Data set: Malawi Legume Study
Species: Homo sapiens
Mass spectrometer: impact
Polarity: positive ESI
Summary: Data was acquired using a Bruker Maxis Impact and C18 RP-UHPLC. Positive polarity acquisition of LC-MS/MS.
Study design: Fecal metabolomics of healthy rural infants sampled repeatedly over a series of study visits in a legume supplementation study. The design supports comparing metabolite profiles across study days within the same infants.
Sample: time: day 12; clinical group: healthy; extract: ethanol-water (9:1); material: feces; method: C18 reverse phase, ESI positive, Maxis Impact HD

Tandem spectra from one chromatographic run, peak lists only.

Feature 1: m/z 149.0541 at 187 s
{"mass": [136.049,132.004,131.001,130.083,108.985,105.033,104.003,87.045], "h": [418,564,473,491,564,1000,691,455]}

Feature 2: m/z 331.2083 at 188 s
{"mass": [331.209,329.194,329.021,326.995,315.123,308.207,203.000,151.103,150.065,149.060,149.012,105.035], "h": [1000,64,19,19,22,22,20,22,46,622,22,37]}

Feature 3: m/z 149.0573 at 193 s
{"mass": [149.059,132.007,130.086,121.962,107.008,105.034,80.050], "h": [1000,31,63,42,38,136,43]}

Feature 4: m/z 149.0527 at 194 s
{"mass": [142.985,136.984,122.021,106.039,105.034,84.958], "h": [237,153,160,199,1000,221]}

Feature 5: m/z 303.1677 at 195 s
{"mass": [274.241,262.027,242.919,229.077,205.054,193.127,190.963,189.060,181.101,180.102,159.090,138.090,124.076,104.042], "h": [95,70,63,72,56,65,68,115,86,1000,59,77,221,83]}

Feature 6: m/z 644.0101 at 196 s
{"mass": [644.013,641.206,491.764,481.432,455.194,424.130,409.174,406.718,403.895,332.095,289.748,212.994,146.120,141.029], "h": [1000,58,60,61,73,78,63,73,67,63,78,60,71,69]}

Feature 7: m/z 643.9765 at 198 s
{"mass": [641.003,634.619,622.025,517.658,514.716,405.194,365.825,355.998,337.087,331.014,327.045,309.164,287.039,169.134], "h": [1000,542,764,486,389,389,430,430,430,666,458,389,458,389]}

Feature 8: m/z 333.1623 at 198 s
{"mass": [331.206,301.121,280.112,231.137,213.047,203.096,199.081,188.976,188.066,150.064,149.060,149.024,112.077,105.028], "h": [113,87,47,47,49,49,56,45,45,264,1000,56,71,47]}

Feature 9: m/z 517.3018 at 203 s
{"mass": [498.286,496.275,487.555,480.286,464.259,463.275,462.262,338.256,337.249,319.245,227.143,155.084,135.117,126.022], "h": [250,156,125,392,161,639,1000,161,283,292,192,169,128,175]}

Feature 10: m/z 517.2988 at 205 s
{"mass": [499.289,498.283,480.272,464.272,463.270,462.270,386.370,337.249,227.150,213.165,208.060,183.116,161.136,157.108], "h": [151,283,686,203,403,1000,131,191,140,394,143,160,134,140]}

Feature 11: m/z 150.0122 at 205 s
{"mass": [150.013,147.102,145.035,140.953,137.025,132.925,132.105,132.003,131.026,119.045,115.959,106.036,105.034], "h": [546,160,160,147,153,172,141,466,215,221,153,117,1000]}

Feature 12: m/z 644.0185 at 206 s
{"mass": [644.012,641.365,618.005,554.251,462.913,419.436,337.113,336.043,321.013,282.874,265.953,265.874,135.121,109.102], "h": [1000,81,70,113,109,86,95,75,66,75,113,111,81,75]}

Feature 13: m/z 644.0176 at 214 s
{"mass": [644.011,633.220,554.273,554.233,526.250,518.213,514.555,434.318,337.103,331.105,313.082,293.875,136.077,89.060], "h": [1000,67,71,73,73,83,67,88,98,65,67,65,60,102]}

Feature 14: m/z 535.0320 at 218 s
{"mass": [535.037,530.333,487.549,464.011,348.984,348.968,319.992,313.970,302.990,293.966,233.009,225.041,213.965,188.075], "h": [1000,136,403,146,159,117,153,153,295,114,127,140,120,279]}

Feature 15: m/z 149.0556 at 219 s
{"mass": [149.059,143.058,106.039,105.033,77.038], "h": [1000,42,37,186,53]}

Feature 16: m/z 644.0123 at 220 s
{"mass": [644.016,640.993,553.081,522.556,495.442,478.071,467.867,460.866,455.981,451.197,437.455,399.019,326.927,190.040], "h": [1000,168,113,81,78,92,136,81,110,81,87,81,78,81]}

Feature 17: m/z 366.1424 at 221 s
{"mass": [366.140,354.691,331.095,314.129,310.135,305.142,280.194,277.150,257.133,197.130,190.782,169.084,165.023,125.036], "h": [1000,164,212,212,182,182,200,182,164,236,236,158,182,182]}

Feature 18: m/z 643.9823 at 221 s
{"mass": [642.003,595.783,591.210,588.059,571.036,549.782,496.904,381.064,366.024,339.218,337.109,301.083,285.942,218.923], "h": [860,698,698,721,674,860,1000,698,953,651,767,651,674,674]}

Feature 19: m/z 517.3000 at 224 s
{"mass": [480.281,463.268,462.266,462.202,368.190,338.266,337.251,319.244,253.197,248.104,209.135,201.166,161.131,126.020], "h": [282,192,1000,62,65,85,206,98,59,75,66,61,70,266]}

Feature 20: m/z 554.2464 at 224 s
{"mass": [554.246,552.543,538.276,536.237,519.232,518.221,501.210,500.222,489.554,459.495,337.106,281.957,192.118,188.920], "h": [1000,80,118,93,131,100,87,118,85,80,105,82,82,80]}

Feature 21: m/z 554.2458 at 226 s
{"mass": [554.250,536.212,520.237,518.223,511.503,500.223,440.505,409.053,338.099,272.824,257.188,253.140,180.106,148.006], "h": [1000,123,144,175,116,175,140,120,130,137,110,123,134,171]}

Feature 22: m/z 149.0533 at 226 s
{"mass": [130.087,105.032], "h": [803,1000]}

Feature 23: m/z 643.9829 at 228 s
{"mass": [641.009,555.247,554.239,506.966,506.549,444.134,431.200,415.342,327.148,302.018,290.885,255.037,243.111,237.027], "h": [702,807,1000,754,614,526,491,579,895,526,719,526,509,562]}

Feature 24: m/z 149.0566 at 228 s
{"mass": [149.061,144.983,132.002,128.023,124.995,122.033,121.024,106.037,105.036,99.002,88.016], "h": [1000,25,33,44,36,33,23,36,64,31,42]}

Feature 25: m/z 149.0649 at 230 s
{"mass": [138.991,132.006,131.002,114.976,105.033,94.052], "h": [154,369,168,228,1000,228]}

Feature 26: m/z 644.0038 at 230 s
{"mass": [644.010,642.182,580.343,574.266,521.999,493.412,398.485,345.146,337.019,334.905,330.162,283.143,177.118,147.983], "h": [1000,65,96,61,72,61,58,103,90,58,72,67,90,67]}

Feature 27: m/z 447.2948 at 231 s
{"mass": [447.293,445.234,380.093,355.945,337.003,327.027,326.233,296.117,291.186,291.137,274.178,257.192,208.970,163.105], "h": [1000,176,97,203,97,97,97,110,100,100,100,90,100,124]}

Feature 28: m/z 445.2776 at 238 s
{"mass": [445.282,443.338,420.453,389.273,375.089,318.666,286.902,220.017,215.019,171.954,167.025,149.015,145.032,85.047], "h": [1000,144,86,78,101,75,78,98,86,95,84,75,109,109]}

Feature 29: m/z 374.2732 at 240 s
{"mass": [374.277,356.270,355.261,337.258,253.203,245.163,227.176,213.160,173.131,159.117,149.051,135.118,133.105,131.084], "h": [179,385,1000,166,107,252,105,168,101,214,98,184,293,138]}

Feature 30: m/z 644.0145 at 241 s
{"mass": [644.013,622.027,539.946,529.238,493.227,469.315,447.876,434.657,423.911,335.943,320.798,315.951,200.143,173.986], "h": [1000,126,94,79,92,84,79,100,84,87,94,94,89,113]}

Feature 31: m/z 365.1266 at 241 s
{"mass": [363.180,339.228,332.023,330.652,289.138,286.004,274.095,220.083,178.007,160.977,157.027,139.072,120.087,104.052], "h": [354,400,369,385,431,385,492,431,431,492,400,1000,415,354]}

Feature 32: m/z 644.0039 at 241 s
{"mass": [644.011,640.377,602.023,580.771,463.230,449.981,443.115,400.651,347.134,334.103,299.151,241.129,222.096,199.129], "h": [1000,58,90,53,55,51,53,73,53,66,53,102,56,53]}

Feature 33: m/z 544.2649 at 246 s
{"mass": [544.268,542.434,542.357,542.279,541.294,496.761,478.082,467.110,414.311,409.164,337.096,269.095,196.015,135.106], "h": [1000,87,101,131,97,60,65,77,85,62,75,60,75,62]}

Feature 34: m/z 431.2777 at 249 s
{"mass": [431.275,429.279,414.415,412.300,397.315,353.249,345.048,333.960,327.120,323.143,321.009,253.197,217.133,146.022], "h": [1000,126,134,105,64,67,119,62,74,88,62,110,64,67]}

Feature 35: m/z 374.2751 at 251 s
{"mass": [374.272,356.271,355.265,348.991,337.255,247.168,223.150,213.165,193.104,161.130,159.118,155.088,135.113,121.103], "h": [140,319,1000,92,130,138,138,116,87,213,200,82,147,87]}

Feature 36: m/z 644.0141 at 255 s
{"mass": [644.011,642.319,641.113,592.526,582.005,507.474,378.997,348.212,345.072,333.208,245.827,245.119,191.009,177.070], "h": [1000,77,69,86,126,72,69,81,77,86,74,67,94,69]}

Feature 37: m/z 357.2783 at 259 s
{"mass": [357.279,355.285,355.256,285.914,275.210,271.120,247.172,221.147,203.186,163.076,149.127,135.118,121.100,109.099], "h": [1000,92,105,60,75,60,92,71,78,62,78,93,72,69]}

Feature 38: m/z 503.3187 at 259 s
{"mass": [503.320,501.431,483.072,481.154,439.155,410.416,401.866,383.167,369.090,317.045,255.018,217.079,176.972,117.094], "h": [1000,85,96,79,87,76,141,82,73,104,76,96,82,76]}

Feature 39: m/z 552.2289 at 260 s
{"mass": [533.198,531.213,530.216,529.217,511.177,494.200,493.184,449.250,431.248,413.249,395.224,381.861,291.191,123.085], "h": [85,244,211,1000,127,96,171,76,253,140,156,75,91,120]}

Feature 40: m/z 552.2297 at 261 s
{"mass": [547.226,530.214,529.216,511.204,493.188,431.252,413.240,408.275,395.227,337.105,316.947,249.080,201.164,175.148], "h": [160,240,1000,265,225,171,365,65,85,76,83,80,83,118]}

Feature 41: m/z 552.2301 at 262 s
{"mass": [531.213,530.214,529.213,512.207,511.200,493.196,449.260,432.249,431.246,414.242,413.237,395.220,357.286,175.150], "h": [133,322,1000,193,293,317,191,106,273,231,525,168,157,98]}

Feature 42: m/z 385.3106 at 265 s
{"mass": [385.311,306.019,289.215,267.220,259.203,255.211,248.171,227.182,220.187,216.182,215.179,159.112,147.117,132.088], "h": [1000,123,188,120,110,178,144,161,164,113,120,110,120,123]}

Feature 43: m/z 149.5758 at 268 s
{"mass": [139.011,128.023,127.038,124.030,106.038,105.032,104.979,99.007,88.015], "h": [186,290,317,159,207,1000,186,124,166]}

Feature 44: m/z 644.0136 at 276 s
{"mass": [644.008,639.796,637.237,632.302,623.019,555.264,526.263,526.106,337.109,313.148,309.988,287.134,279.117,149.057], "h": [1000,71,92,89,80,71,68,68,134,89,73,64,71,68]}

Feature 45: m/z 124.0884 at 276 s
{"mass": [124.086,83.063], "h": [1000,37]}

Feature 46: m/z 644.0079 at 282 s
{"mass": [644.013,601.049,581.892,579.052,526.245,294.989,283.105,202.089,181.038,162.925,159.074,151.016,124.083,89.062], "h": [1000,60,62,84,66,57,57,73,55,60,55,62,60,117]}

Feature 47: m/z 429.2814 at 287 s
{"mass": [429.281,407.273,391.089,372.007,333.006,323.268,285.066,281.236,265.139,247.009,215.177,178.989,164.951,133.064], "h": [1000,91,82,100,106,79,82,115,97,88,82,106,79,109]}

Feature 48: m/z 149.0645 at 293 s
{"mass": [105.031,90.897], "h": [1000,239]}

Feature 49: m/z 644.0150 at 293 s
{"mass": [644.010,642.315,583.192,556.976,548.042,491.001,487.670,440.121,348.929,240.144,225.966,179.012,168.856,147.064], "h": [1000,109,84,96,87,93,84,87,99,90,93,87,84,90]}

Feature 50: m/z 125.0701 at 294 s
{"mass": [84.960], "h": [1000]}

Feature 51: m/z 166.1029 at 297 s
{"mass": [149.070,137.963,125.985,125.077,124.086,122.077,84.959], "h": [155,209,558,287,1000,178,814]}

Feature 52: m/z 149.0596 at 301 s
{"mass": [149.057,126.965,105.032,98.060,95.050], "h": [1000,56,103,106,53]}

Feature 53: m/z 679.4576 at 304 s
{"mass": [679.462,677.034,557.072,542.925,538.519,530.936,499.333,456.827,439.971,366.135,365.132,337.136,337.102,216.070], "h": [1000,101,81,83,120,86,78,75,101,265,382,75,312,151]}

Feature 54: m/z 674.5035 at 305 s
{"mass": [672.368,657.458,633.558,631.057,599.328,593.126,582.890,436.196,412.988,412.391,356.829,337.107,230.114,117.090], "h": [830,809,575,660,617,638,596,894,851,766,766,1000,681,681]}

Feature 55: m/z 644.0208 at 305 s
{"mass": [578.935,481.938,435.046,372.866,337.111,264.267,246.987,243.168,237.142,227.130,223.164,208.009,162.057,149.009], "h": [565,587,630,587,957,609,870,1000,935,587,543,565,609,609]}

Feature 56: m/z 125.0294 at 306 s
{"mass": [115.945,97.066,84.959], "h": [460,445,1000]}

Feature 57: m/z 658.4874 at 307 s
{"mass": [615.103,558.815,425.318,367.261,356.778,349.254,317.162,291.214,249.039,233.172,176.134,175.130,167.141,117.090], "h": [162,114,138,110,114,190,114,186,107,317,166,579,110,1000]}

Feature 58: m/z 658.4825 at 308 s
{"mass": [656.261,616.115,524.273,493.242,313.279,292.218,291.214,282.067,233.176,175.134,173.115,135.099,118.093,117.091], "h": [92,138,89,108,89,111,135,100,412,794,92,114,225,1000]}

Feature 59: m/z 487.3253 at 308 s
{"mass": [487.325,447.216,379.691,367.017,363.199,338.928,324.282,313.276,283.137,273.027,260.967,195.096,176.015,128.984], "h": [1000,169,96,125,78,78,73,166,78,81,70,70,78,75]}

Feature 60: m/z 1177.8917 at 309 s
{"mass": [787.604,786.599,785.597,375.292,358.284,357.281,339.271], "h": [34,119,249,94,263,1000,33]}

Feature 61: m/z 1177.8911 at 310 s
{"mass": [787.605,786.598,785.597,376.297,375.292,359.289,358.283,357.281,339.267], "h": [48,177,332,30,109,35,184,1000,37]}

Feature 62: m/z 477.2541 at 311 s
{"mass": [477.258,475.243,468.283,467.272,450.270,449.262,449.209,432.255,431.245,415.279,414.222,413.245,397.217,271.125], "h": [74,101,76,431,187,1000,76,195,318,96,80,140,78,72]}

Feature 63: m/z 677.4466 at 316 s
{"mass": [677.448,674.291,642.359,642.148,558.251,539.501,538.560,538.264,537.480,533.177,365.133,337.105,300.221,235.070], "h": [1000,95,98,84,87,84,87,81,84,137,265,162,117,87]}

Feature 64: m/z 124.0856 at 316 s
{"mass": [124.086,84.959,83.062,82.065], "h": [1000,43,44,31]}

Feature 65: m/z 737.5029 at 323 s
{"mass": [737.503,734.535,733.538,689.043,641.114,639.377,573.160,546.383,519.024,349.165,348.193,329.190,140.064,83.045], "h": [1000,10,10,9,8,8,10,9,11,8,9,13,9,8]}

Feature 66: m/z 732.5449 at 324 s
{"mass": [732.548,715.525,634.998,609.792,520.185,497.989,489.174,471.177,465.346,377.904,337.102,264.909,184.075,117.094], "h": [1000,337,92,99,110,96,145,96,92,99,192,106,177,192]}

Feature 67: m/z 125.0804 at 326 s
{"mass": [116.973,84.958,84.063,83.061], "h": [592,1000,449,898]}

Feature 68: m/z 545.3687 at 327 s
{"mass": [545.365,543.318,503.123,472.658,389.041,227.136,222.030,198.011,191.109,152.837,146.084,140.066,128.068,85.031], "h": [1000,65,61,72,63,80,63,61,63,69,72,59,65,59]}

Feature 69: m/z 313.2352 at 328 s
{"mass": [313.234,279.189,270.278,265.265,247.088,232.119,228.060,194.982,179.000,168.038,150.065,149.059,140.056,105.032], "h": [1000,41,53,50,37,48,45,37,48,35,167,996,35,139]}

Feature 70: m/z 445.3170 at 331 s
{"mass": [445.314,443.332,410.108,342.143,337.111,320.123,309.013,300.294,157.085,154.016,143.072,125.070,83.084,82.947], "h": [1000,76,86,68,79,79,79,97,81,79,76,79,141,81]}

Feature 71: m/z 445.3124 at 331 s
{"mass": [445.314,443.256,428.358,427.020,425.338,279.151,277.270,270.863,253.206,223.152,156.970,149.014,144.094,121.102], "h": [1000,89,76,65,60,69,89,67,69,103,56,56,58,94]}

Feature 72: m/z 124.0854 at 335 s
{"mass": [124.087,83.061], "h": [1000,57]}

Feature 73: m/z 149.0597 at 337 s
{"mass": [149.059,108.069,105.032], "h": [1000,52,220]}

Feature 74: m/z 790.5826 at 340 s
{"mass": [790.587,787.677,773.564,746.071,722.023,622.036,560.249,472.723,463.000,399.865,322.925,184.070,179.015,168.039], "h": [1000,167,203,161,177,219,156,193,224,156,167,234,146,208]}

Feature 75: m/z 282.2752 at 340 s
{"mass": [282.279,269.138,264.262,252.272,233.060,179.016,158.999,152.069,148.042,144.102,139.075,111.102,95.087,79.058], "h": [1000,87,96,151,90,104,81,87,101,61,61,64,116,70]}

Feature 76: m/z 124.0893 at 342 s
{"mass": [124.086,115.958,105.070], "h": [1000,34,25]}

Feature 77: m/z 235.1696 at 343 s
{"mass": [235.173,229.997,203.085,194.996,194.943,194.091,181.032,179.103,170.940,159.003,125.035,123.078,117.034,105.002], "h": [1000,47,101,81,47,64,53,115,64,78,73,67,140,67]}

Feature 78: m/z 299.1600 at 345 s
{"mass": [299.164,284.294,283.285,282.277,270.287,270.062,228.164,219.038,203.178,137.003,110.979,83.082,82.067,80.951], "h": [688,369,287,1000,312,246,328,221,246,287,320,262,229,238]}

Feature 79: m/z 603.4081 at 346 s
{"mass": [603.406,557.287,537.015,405.186,361.191,341.303,314.945,280.932,220.035,188.093,155.011,138.930,122.041,102.068], "h": [1000,65,65,84,60,151,60,67,79,70,125,79,74,95]}

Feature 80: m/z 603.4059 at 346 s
{"mass": [603.406,584.406,583.328,561.382,526.144,520.488,341.296,317.063,307.909,260.084,232.132,220.037,188.100,186.093], "h": [1000,76,74,66,61,56,210,66,59,63,64,61,86,59]}

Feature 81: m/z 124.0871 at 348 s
{"mass": [124.087,124.034,124.019,123.118,123.090,123.043], "h": [1000,42,27,20,155,33]}

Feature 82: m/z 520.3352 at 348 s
{"mass": [520.339,518.381,515.810,506.514,447.072,392.036,344.059,337.111,248.928,195.033,184.073,124.998,112.997,104.108], "h": [1000,118,102,84,97,79,72,107,72,74,821,82,79,194]}

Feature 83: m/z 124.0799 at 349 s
{"mass": [84.960,83.062], "h": [963,1000]}

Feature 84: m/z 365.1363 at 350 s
{"mass": [365.135,353.204,331.868,288.023,245.033,238.114,237.048,211.172,209.050,159.007,145.050,133.058,128.118,82.944], "h": [1000,69,69,74,61,53,69,90,66,69,58,58,121,61]}

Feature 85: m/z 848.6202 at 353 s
{"mass": [818.258,725.526,569.274,561.848,534.291,489.295,401.163,317.193,307.153,228.984,222.156,175.138,175.099,117.092], "h": [1000,938,875,844,812,875,907,1000,782,875,812,907,907,812]}

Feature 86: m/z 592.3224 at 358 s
{"mass": [592.319,590.317,445.192,363.169,344.170,343.167,303.168,302.161,301.156,300.138,299.144,273.160,180.099,124.080], "h": [203,141,90,97,171,254,580,113,1000,187,409,150,319,176]}

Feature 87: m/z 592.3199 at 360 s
{"mass": [592.320,589.295,583.830,466.237,343.166,304.170,303.172,302.157,301.154,300.137,299.137,273.165,271.140,180.102], "h": [213,64,59,174,151,75,296,149,1000,70,283,120,62,569]}

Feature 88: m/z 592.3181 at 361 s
{"mass": [592.317,466.237,344.177,343.161,303.169,302.155,301.154,300.139,299.142,299.103,273.162,181.106,180.102,120.081], "h": [76,112,81,109,334,184,1000,68,414,65,142,55,475,57]}

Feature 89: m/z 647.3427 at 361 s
{"mass": [644.014,643.936,599.057,508.507,489.187,473.989,473.683,338.109,337.105,334.158,317.072,207.009,159.965,127.033], "h": [140,61,63,65,61,81,74,68,1000,61,90,144,61,86]}

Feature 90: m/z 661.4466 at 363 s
{"mass": [661.455,624.983,539.125,524.509,505.327,474.791,345.134,294.292,253.128,229.164,225.215,184.076,161.085,80.944], "h": [1000,85,91,82,85,98,85,132,79,114,85,155,76,76]}

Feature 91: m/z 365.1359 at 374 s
{"mass": [365.135,363.228,357.236,314.733,306.152,300.109,286.197,252.241,226.903,199.008,166.107,163.081,161.074,125.095], "h": [1000,36,43,49,46,36,58,42,39,42,36,46,38,38]}
